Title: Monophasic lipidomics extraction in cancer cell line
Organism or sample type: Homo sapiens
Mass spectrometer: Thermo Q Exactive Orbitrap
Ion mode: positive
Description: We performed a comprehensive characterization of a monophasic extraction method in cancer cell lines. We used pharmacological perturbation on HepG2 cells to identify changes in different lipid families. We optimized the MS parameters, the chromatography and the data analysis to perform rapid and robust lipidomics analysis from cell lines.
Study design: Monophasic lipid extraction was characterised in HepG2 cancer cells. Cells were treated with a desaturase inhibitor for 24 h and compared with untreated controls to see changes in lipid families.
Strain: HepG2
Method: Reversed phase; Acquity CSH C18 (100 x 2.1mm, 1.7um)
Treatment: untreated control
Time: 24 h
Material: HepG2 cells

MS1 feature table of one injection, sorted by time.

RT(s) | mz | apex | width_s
495 | 804.617 | 1.2e6 | 5
495 | 871.687 | 6.8e5 | 17
496 | 748.529 | 5.5e6 | 5
496 | 866.532 | 2.4e6 | 5
496 | 747.110 | 1.6e6 | 5
496 | 833.675 | 1.2e6 | 6
496 | 784.027 | 7.9e5 | 11
496 | 790.604 | 7.1e5 | 6
496 | 847.687 | 6.9e5 | 5
497 | 738.506 | 4.8e6 | 7
497 | 604.538 | 9.7e5 | 6
499 | 911.565 | 2.8e6 | 9
499 | 863.565 | 1.6e6 | 5
499 | 698.515 | 4.5e5 | 3
500 | 524.504 | 4.5e6 | 5
500 | 506.494 | 2.8e6 | 5
500 | 750.506 | 8.2e5 | 5
500 | 919.611 | 6.3e5 | 4
500 | 848.553 | 4.7e5 | 10
500 | 526.431 | 3.3e5 | 6
500 | 587.503 | 3.1e5 | 4
501 | 702.589 | 4.5e6 | 5
501 | 774.545 | 3.2e6 | 6
501 | 827.564 | 6.1e5 | 7
501 | 843.654 | 5.8e5 | 9
501 | 809.991 | 5.7e5 | 7
501 | 859.690 | 5.3e5 | 7
501 | 885.642 | 5.0e5 | 5
501 | 816.625 | 4.1e5 | 6
501 | 742.001 | 4.0e5 | 6
501 | 611.610 | 3.7e5 | 4
502 | 794.564 | 5.8e6 | 11
502 | 804.553 | 4.9e6 | 6
502 | 832.581 | 4.0e6 | 11
502 | 601.520 | 3.3e6 | 9
502 | 655.567 | 1.6e6 | 6
502 | 829.644 | 1.6e6 | 7
502 | 892.547 | 1.3e6 | 7
502 | 915.600 | 1.2e6 | 9
502 | 601.494 | 1.0e6 | 5
